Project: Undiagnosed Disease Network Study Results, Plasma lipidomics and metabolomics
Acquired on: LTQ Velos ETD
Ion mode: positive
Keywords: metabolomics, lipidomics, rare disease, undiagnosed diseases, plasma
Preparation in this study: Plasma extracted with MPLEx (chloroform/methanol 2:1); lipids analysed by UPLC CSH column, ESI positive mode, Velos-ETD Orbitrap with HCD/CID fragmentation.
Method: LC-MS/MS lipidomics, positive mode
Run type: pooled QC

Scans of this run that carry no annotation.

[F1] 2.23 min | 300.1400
283.1517 100
258.8590 51
282.1425 46
257.1504 25
254.0123 25
240.8248 24
258.0155 21
242.1346 21
276.9340 18
265.2301 14
198.7745 10
239.0961 10
264.1272 8
285.1151 7
218.2490 6
230.0940 5
163.0969 4
114.1442 4
210.1704 4
240.1189 4
117.0054 4
179.9358 3

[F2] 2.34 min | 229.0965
59.0664 100
117.0946 50
211.0984 39
183.1945 23
165.0748 12
147.0310 9
169.1887 9
197.1919 9
125.1192 8
142.9408 8
145.0815 5
187.0961 5
176.1786 4
171.2020 4
155.1350 3
189.2348 3
193.0187 2
199.1818 2
186.1936 2
131.9396 2
134.9931 2
201.2136 2

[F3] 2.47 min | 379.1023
320.9782 100
361.2178 55
370.8009 32
291.9772 29
347.1458 24
195.0986 23
291.0736 22
362.2477 16
319.1314 10
343.1395 8
287.3177 8
333.2833 8
301.1817 5
311.3859 5
317.2902 4
193.0706 3
318.2492 3
180.1464 3
280.0473 2
299.3651 2
308.2472 2
277.2213 2

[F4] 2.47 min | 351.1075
192.0957 100
193.1010 60
210.1284 50
211.1338 46
163.1168 44
164.1228 42
191.0894 33
304.3145 21
305.3182 11
194.1059 8
165.1277 8
162.1111 8
171.1201 8
303.3084 7
133.0834 6
172.1232 6
205.0363 4
218.1646 3
105.0535 3
191.1117 3
196.1350 3
150.0831 3

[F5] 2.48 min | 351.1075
211.1327 100
333.2822 69
210.0707 55
332.3160 54
305.3731 23
331.2744 23
193.1264 15
319.1040 10
163.0997 9
164.2025 9
192.1116 9
303.3736 8
315.2992 6
212.2104 6
306.9474 5
218.8192 5
134.0805 4
291.1713 4
277.2876 4
171.1378 4
191.1647 3
293.2728 3

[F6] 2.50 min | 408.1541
321.0496 100
195.0416 58
254.0925 12
128.9538 10
165.0300 6
328.1897 3
375.1953 3
353.9584 3
401.9215 3
99.9010 3
250.2176 3
279.7358 3
405.7500 3
314.9021 3
117.0027 3
151.9064 3

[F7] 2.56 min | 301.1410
301.1434 100
255.1129 34
283.1081 10
241.0974 5
245.0796 1
128.9538 1
272.1469 1
227.1186 1

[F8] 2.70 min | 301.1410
301.1452 100
255.1134 8
128.9537 2
245.0792 2
283.1078 2
269.1348 1
219.0969 1

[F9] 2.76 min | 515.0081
186.9954 100
268.9985 46
104.9921 31
128.9535 2

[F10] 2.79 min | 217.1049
199.1404 100
173.0940 35
155.0507 17
143.1466 14
157.9303 13
175.8313 13
200.1942 13
159.0787 12
188.1017 12
171.1721 9
175.1413 7
132.0474 7
185.1289 7
133.0812 6
189.1152 6
145.0950 5
156.9899 5
111.1315 4

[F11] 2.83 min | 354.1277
253.1462 100
337.3351 14
254.2023 10
267.1830 8
310.2168 8
322.2694 8
279.2285 5
309.2731 4
210.2007 4
311.3158 4
280.2912 4
248.2379 3
319.3252 3
228.1548 3
213.2014 3
284.2578 3
147.1031 3
266.0802 2
326.3308 2
263.2376 2
323.1843 2
274.9401 2

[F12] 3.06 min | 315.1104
255.2062 100
256.2230 33
85.0487 15
297.2100 12
153.1062 10
283.1477 10
298.2730 3
287.2532 3
154.1405 3
86.1030 1
171.1615 1

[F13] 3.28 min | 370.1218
322.1347 100
338.1264 45
243.2921 21
161.1472 15
294.1598 14
233.2212 13
283.2173 11
175.1503 10
352.3160 9
257.3016 9
155.9980 8
203.2595 8
353.2933 8
323.1915 7
135.1538 7
244.2133 7
273.2918 7
149.1858 6
229.2289 5
288.2620 5
285.1441 4
260.2864 4

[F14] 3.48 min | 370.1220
283.2214 100
243.2682 88
233.2243 72
352.2511 63
149.1037 56
322.2133 54
229.2141 54
353.1751 49
287.3288 47
135.1660 46
175.2270 45
203.2125 44
205.2626 41
215.1524 40
288.1696 36
257.3034 35
189.1540 35
338.2302 34
244.2537 32
219.2430 31
289.1538 28
234.2438 28

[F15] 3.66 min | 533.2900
501.2421 100
469.3434 76
515.3790 60
472.9879 35
516.3854 31
450.9710 30
475.1850 30
525.0970 28
443.2793 26
474.3607 26
489.1954 15
522.1431 11
497.3564 9
447.9240 9
471.1111 8
403.3978 8
392.8376 7
351.1946 7
369.0430 7
480.5141 6
449.1740 6
253.1263 6

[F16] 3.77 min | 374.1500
176.0820 100
177.0857 20
148.0508 5

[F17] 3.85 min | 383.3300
383.3308 100
253.0796 79
279.0950 9
158.1178 5
365.3193 1

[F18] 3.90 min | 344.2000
104.9921 100
262.9812 62
262.8983 45
128.9529 38
284.1936 26
297.1231 21
280.9087 17
285.2044 15
318.9016 15
180.9789 12
204.9392 11
219.8998 6
194.2399 6
260.1702 6
159.1972 6
155.1459 6
164.9265 6

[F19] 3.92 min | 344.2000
285.1859 100
327.1560 59
284.2796 40
326.3572 40
262.9999 34
312.1591 30
102.1344 13
241.2906 12
286.1573 11
85.0296 11
296.9734 10
298.0859 9
258.2128 8
183.1758 8
87.0890 7
260.1414 7
286.9624 6
226.1259 6
243.2591 6
239.1037 6
283.2291 5
177.0134 4

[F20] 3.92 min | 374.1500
176.0818 100
177.0853 13
148.0504 6
128.9536 2
148.0871 1

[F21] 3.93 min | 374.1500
356.2222 100
176.0975 67
357.2427 47
315.0844 36
314.0981 34
333.2563 20
328.3044 19
177.1397 19
290.2130 16
339.1718 16
269.0933 15
330.2259 15
216.2043 14
355.4042 13
338.3025 13
212.2657 12
292.9742 11
281.1797 11
358.0264 11
131.0475 11
163.1951 10
330.8874 10

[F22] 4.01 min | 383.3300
365.2792 100
253.0499 71
157.1286 17
323.1920 17
271.1661 14
247.3105 14
107.0957 12
355.4321 10
325.2926 10
351.2451 10
299.2048 9
163.1459 8
285.2845 8
366.2034 7
296.9217 7
347.1469 7
266.8970 7
243.2521 7
324.0572 7
149.1698 6
147.1752 6
221.1151 5

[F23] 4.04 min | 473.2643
437.3477 100
455.3908 98
417.2565 67
415.0629 54
413.3272 35
456.3206 31
357.1022 25
391.1760 17
429.1852 16
329.2358 15
464.8407 13
389.0069 12
368.9404 12
375.3659 10
435.1938 10
353.0219 9
207.1900 9
263.2567 8
405.7273 8
431.2071 8
371.3584 8
288.2672 8

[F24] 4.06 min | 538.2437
184.0733 100
104.1068 35
480.1906 32
180.0423 12
520.3419 9
424.1283 8
299.0617 4
463.1661 4
264.2660 3
258.7678 3
107.9664 2
496.4178 2
225.1191 2
102.8502 2
438.2684 2
208.9378 2
224.0152 2

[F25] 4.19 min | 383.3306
365.3947 100
324.9953 13
253.3081 12
247.3125 11
323.0924 11
157.1009 8
347.1364 7
366.3763 7
338.8658 7
173.1769 6
374.3964 6
298.7255 5
337.3540 5
341.1385 5
149.1517 4
137.1663 4
351.2872 3
357.1202 3
215.2400 3
235.2614 3
171.0955 3
315.1857 3

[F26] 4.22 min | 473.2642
437.2626 100
417.2184 83
455.2714 76
415.0353 64
412.7984 40
357.0262 29
458.2384 28
456.3914 26
361.1909 20
464.8723 17
321.0684 16
411.2486 14
419.6527 12
267.2073 12
365.2735 11
399.1360 11
429.9643 10
413.4590 10
347.3249 10
377.9052 10
381.3566 9
389.1269 9

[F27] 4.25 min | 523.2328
465.2490 100
505.2421 45
504.4519 45
463.1899 43
487.0668 20
438.9230 16
506.2110 14
295.1870 13
438.0359 13
479.1125 11
265.2511 10
405.1822 10
440.8361 8
407.1088 8
480.0602 6
266.2959 6
436.4058 6
407.9034 6
383.3576 6
495.1682 5
430.9441 5
490.9530 5

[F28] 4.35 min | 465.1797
409.0710 100
433.0792 82
387.1260 51
408.1123 5
331.0796 4
447.2742 3
377.0598 2

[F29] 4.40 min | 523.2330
465.2448 100
504.5843 20
463.1678 13
505.5217 9
407.2967 8
485.4340 8
491.2237 7
464.2419 6
405.3666 6
413.4137 3
438.9114 3
335.1795 3
383.2403 3
424.3946 3
265.2883 3
256.2427 2
506.5204 2
479.1999 2
469.2518 2
227.1489 2
369.0523 2
371.4399 2

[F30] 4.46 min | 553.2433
495.2178 100
466.1885 20
465.1942 17
494.5746 6
535.2679 3

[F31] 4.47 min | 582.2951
495.1908 100
439.1281 82
195.0418 37
369.1826 15
313.1204 6
165.0314 3
245.0941 3
383.0679 2
181.0259 2
283.1093 1
118.1225 1
179.0466 1

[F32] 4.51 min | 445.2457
427.3120 100
385.2445 41
409.3655 38
429.1953 37
363.0533 23
387.2865 21
329.1599 12
303.1703 11
436.9768 10
417.4168 9
428.3867 7
353.2601 7
221.0796 7
388.3344 7
359.9727 6
301.2053 6
391.2456 6
399.1785 6
333.0869 6
313.2993 5
357.0517 5
177.1104 5

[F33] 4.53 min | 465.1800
433.1534 100
409.1263 69
387.1961 66
408.1543 10
331.1454 4
447.3194 3
377.1088 3
407.1259 2
369.2630 1

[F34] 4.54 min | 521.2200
502.4973 100
264.2686 58
503.5018 42
280.2648 25
409.1758 14
265.2718 13
282.2797 11
281.2654 7
121.1004 7
252.2651 6
407.0822 5
169.8958 5
323.0196 5
400.4280 5
139.1143 5
119.8330 5
462.8997 4
483.5425 4
272.8028 4
98.0539 4
329.2476 4
91.0503 4

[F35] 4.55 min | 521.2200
502.4861 100
503.5383 51
264.2817 24
504.3419 6
485.2183 6
265.1764 6
280.2521 5
409.2351 4
282.2961 4
462.6506 3
461.3731 3
438.9317 3
512.6157 3
281.2336 2
413.7171 2
395.1800 2
490.6534 2
489.3003 2
392.0393 2
347.3263 1
405.0067 1
256.2875 1

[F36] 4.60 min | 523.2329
465.2530 100
463.1497 33
504.6720 29
505.5072 17
491.2885 15
511.7361 10
441.0544 8
479.0840 7
506.3010 6
355.1721 6
442.2133 5
487.4344 4
485.2391 4
320.7841 4
422.2560 4
281.2819 4
351.2596 4
492.7238 4
348.4178 3
371.1205 3
317.0503 3
271.2197 3

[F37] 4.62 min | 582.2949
495.1905 100
439.1278 68
195.0417 24
369.1822 19
313.1194 6
283.1084 2
245.0949 2
165.0317 2
181.0274 1
127.0160 1
179.0469 1
222.2521 1

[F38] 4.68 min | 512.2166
495.2028 100
494.3623 48
184.0568 14
440.2967 12
454.2087 5
261.1943 4
427.1091 3
469.0929 3
449.3757 2
401.3769 2
452.0567 2
493.5122 2
305.1572 2
455.0296 2
495.9150 2
430.0800 2
467.3899 2
327.2156 2
448.4563 1
480.5594 1
438.3486 1
476.7365 1

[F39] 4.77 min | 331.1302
275.0319 100
175.0716 67
231.0623 34
313.2339 33
227.0935 9
83.1076 9
271.2433 7
181.0674 6
312.3644 6
299.2084 4
272.9881 3
243.0934 3
270.1357 3
272.0638 3
295.3257 2
232.0076 2
253.0285 2
303.2628 2
248.9851 2
215.0788 1
317.1240 1
314.9980 1

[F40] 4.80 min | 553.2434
495.2313 100
493.0466 21
535.2755 19
517.2990 13
509.3985 9
471.1969 8
469.0452 8
468.2386 6
536.2944 6
521.4812 5
497.0461 4
437.0858 4
496.0924 3
506.9753 3
493.9285 3
491.5124 3
439.2927 2
513.0302 2
391.0967 2
481.2024 2
499.2640 2
426.2639 2

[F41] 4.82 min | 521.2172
502.5320 100
503.4711 62
264.3099 20
347.3705 9
265.2487 8
463.0165 6
280.3082 5
494.9798 5
439.0544 4
485.3393 4
489.2761 3
282.3134 3
504.2987 3
365.1958 2
490.5117 2
281.3316 2
256.2075 2
461.1634 2
283.3324 2
409.1957 2
395.1424 2
279.2492 2

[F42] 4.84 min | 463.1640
407.1319 100
445.3841 51
275.0520 43
351.0578 27
403.2599 19
253.1881 13
427.3051 13
444.4358 11
404.2721 9
405.1272 7
446.2510 7
419.2186 6
189.1171 6
245.1556 6
406.2333 6
378.9837 6
313.2732 5
417.3817 4
104.0871 4
345.0101 4
431.4158 4
381.2500 4

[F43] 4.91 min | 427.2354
409.2968 100
345.0215 84
369.2519 63
269.2610 53
418.9164 30
410.3084 28
367.2092 26
391.4128 24
129.1154 19
287.1115 13
395.2751 11
408.1628 10
339.3154 9
366.1796 8
329.3924 8
343.0695 7
385.2663 7
315.2782 6
307.1529 6
384.3184 6
149.1724 5
285.1232 5

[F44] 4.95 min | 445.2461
427.2725 100
429.2003 56
363.0174 51
409.2978 39
385.1230 31
387.1181 22
437.0194 13
428.4196 11
400.9834 11
363.9574 8
360.0486 8
302.9511 7
360.9278 7
413.4101 6
341.0934 6
369.3916 6
433.7367 6
401.8118 6
403.4592 6
327.3037 5
331.3754 5
387.9791 5

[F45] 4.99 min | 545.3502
377.1964 100
128.9536 89
436.8965 65
395.2089 53
339.2292 52
371.1631 43
375.1808 43
283.1663 41
305.1419 37
184.1362 31
537.4858 30
114.0031 28
196.7846 28
411.9448 27
327.2425 27
376.6750 27
279.9821 26
176.1405 25

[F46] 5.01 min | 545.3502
485.0442 100
487.0315 97
423.3919 92
462.8748 89
527.3021 75
377.0741 66
500.9944 54
513.3748 46
460.1756 45
460.8745 41
526.6459 39
486.2943 39
528.1591 29
509.4511 26
455.3005 24
483.8476 24
502.9273 21
488.2947 19
391.4803 18
368.9502 18
388.1943 14
398.4867 14

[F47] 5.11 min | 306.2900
221.0181 100
288.2104 56
289.2582 43
124.9463 19
245.9870 17
247.2814 15
201.2410 12
248.0353 10
230.2753 9
180.1589 8
274.2607 8
262.1868 8
220.1404 7
270.7848 6
290.3424 6
138.1645 6
221.8893 5
208.9830 5
219.2716 5
267.8909 4
213.2132 4
216.1860 4

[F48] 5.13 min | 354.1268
336.2325 100
103.1017 41
337.3139 37
175.1363 26
309.3232 24
236.2651 22
268.9522 18
182.1864 17
294.0327 16
295.0573 13
200.1222 13
226.2526 12
327.2401 9
163.0749 9
323.1420 9
186.1532 9
312.1824 8
326.2169 7
335.1866 7
213.1419 7
295.9489 7
196.1397 6

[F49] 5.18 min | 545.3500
527.1654 100
423.3614 42
487.1314 40
485.0967 38
459.9443 27
528.2563 25
462.8864 19
460.9183 19
489.2511 18
513.3098 17
377.2923 16
518.8311 13
375.1890 12
509.3676 11
500.8514 9
454.8069 8
486.1504 8
357.1807 7
515.4128 7
391.3780 6
429.2571 6
503.3635 6

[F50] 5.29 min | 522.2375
503.4842 100
504.4725 67
347.2619 48
348.3442 31
505.3542 17
449.1284 15
279.2883 11
486.4176 9
436.9102 9
280.2253 8
463.1904 7
464.3198 7
265.2759 6
491.5934 6
264.2750 5
467.3963 5
451.0556 5
461.7080 5
479.1519 5
513.6795 5
485.3854 5
468.3034 4

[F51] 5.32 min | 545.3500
527.2462 100
375.2426 47
485.2525 38
500.9657 31
528.2885 28
487.2503 26
509.3089 19
416.1267 18
486.1944 16
462.9885 15
513.4926 15
461.0872 14
460.3329 14
377.3547 13
491.2386 12
335.1840 10
514.7338 9
531.8599 7
503.3250 7
483.2898 6
433.4101 6
213.8092 6

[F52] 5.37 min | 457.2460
439.3203 100
399.3270 27
375.0796 15
397.1775 14
372.1277 9
431.2419 9
421.3297 7
373.0140 6
413.3635 6
357.3001 5
233.1501 4
317.2467 4
333.2687 3
343.2811 3
307.2782 3
299.2098 3
429.3177 3
415.0704 3
335.3605 3
401.2780 3
310.0768 3
300.2587 2

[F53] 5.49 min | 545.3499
527.2314 100
545.3488 63
487.2381 43
485.1907 38
463.0972 20
460.3263 16
416.4218 14
489.1843 13
513.4240 11
488.3032 10
509.6114 10
385.3279 10
528.1421 9
490.2719 8
477.2166 8
501.2332 8
502.8874 8
403.0739 8
525.1072 7
265.3164 7
375.2209 7
417.1718 6

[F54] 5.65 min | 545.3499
527.3521 100
487.1229 55
528.2944 40
513.4185 39
526.4802 34
442.3852 34
184.0463 23
460.9793 20
515.4294 19
509.4235 18
363.3687 17
339.0632 16
485.1942 16
429.2281 15
417.2476 15
455.4426 14
278.2878 14
305.2143 13
408.8369 13
421.1369 12
501.1410 12
488.0670 12

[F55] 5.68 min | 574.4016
375.1719 100
431.2352 73
184.0736 22
128.9534 18
104.1067 17
487.2937 16
410.8534 14
357.1505 9
164.9210 7
437.5313 7
574.4043 6
562.9022 6
490.1649 6
291.1056 5
156.0132 5
274.2454 5
234.2121 5

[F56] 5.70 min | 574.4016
487.3905 100
431.2868 31
556.4783 29
557.3915 27
542.2996 21
493.1114 17
486.7469 12
555.6200 11
514.3582 10
516.2140 9
375.2512 8
538.4988 7
485.2315 7
433.0588 6
529.5292 5
489.0335 5
547.3265 5
492.0558 5
317.3034 5
515.1677 4
531.1650 4
539.4305 4

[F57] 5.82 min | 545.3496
527.4617 100
487.1533 54
501.2374 40
513.3058 29
463.0367 26
485.2894 26
427.2917 25
507.4960 22
528.0843 19
184.0885 18
186.1291 18
316.0544 18
310.2951 14
383.1709 14
188.2066 13
498.4008 11
505.1635 11
499.4862 10
504.3648 10
445.3108 8
460.9305 8
415.2901 8

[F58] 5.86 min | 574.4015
487.3412 100
557.3881 37
556.4341 31
431.2781 23
542.4699 9
515.1583 8
555.6542 7
514.2258 6
489.4830 6
493.1816 4
517.2857 4
455.2324 4
375.2203 4
516.3176 3
532.3967 3
333.0504 3
565.6189 3
490.2740 3
530.1314 3
488.2155 3
385.4488 2
511.4164 2

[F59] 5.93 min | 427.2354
409.3932 100
345.0773 64
269.2838 62
367.3270 27
369.2319 25
410.3492 23
385.2544 15
287.2884 13
371.3765 11
251.2514 11
343.2089 11
354.1355 10
342.0558 10
418.5062 9
383.1496 9
391.3652 8
381.3831 8
384.0837 8
346.0059 7
302.9706 7
317.2909 7
387.2046 6

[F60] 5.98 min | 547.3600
529.5110 100
547.3552 93
530.5457 48
528.6862 46
538.4429 37
489.2812 22
488.2471 19
487.2148 17
455.1642 15
511.3958 12
490.3578 11
465.0914 11
503.2392 11
463.0487 10
515.5768 10
371.2056 10
243.7758 9
485.6583 9
313.2837 8
462.1264 7
411.1791 7
466.0121 6

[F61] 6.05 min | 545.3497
527.3875 100
526.3860 12
528.3542 8
501.0404 8
184.2217 8
484.2297 7
463.0704 7
305.9626 5
461.1114 4
503.3963 4
490.3589 3
491.3255 3
412.3211 3
489.1788 3
431.3703 3
488.2806 3
485.0835 3
263.0941 3
509.3965 3
483.2625 2
518.8648 2
463.6797 2

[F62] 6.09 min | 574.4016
375.1719 100
431.2352 72
487.2978 20
319.1116 6
455.1885 4
377.1975 2
386.2058 2
448.7751 2
260.9360 2
141.8317 2
316.1075 2
447.4710 2

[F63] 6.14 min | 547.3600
529.4144 100
547.3619 98
487.3553 66
488.3062 38
528.5516 28
530.5128 17
511.5534 15
512.2133 8
432.2249 7
501.2811 7
184.0706 6
351.3985 6
424.4075 6
371.1270 6
421.3998 5
336.9493 5
234.1395 5
465.2147 5
485.2272 4
237.2393 4
279.1897 4
273.2921 4
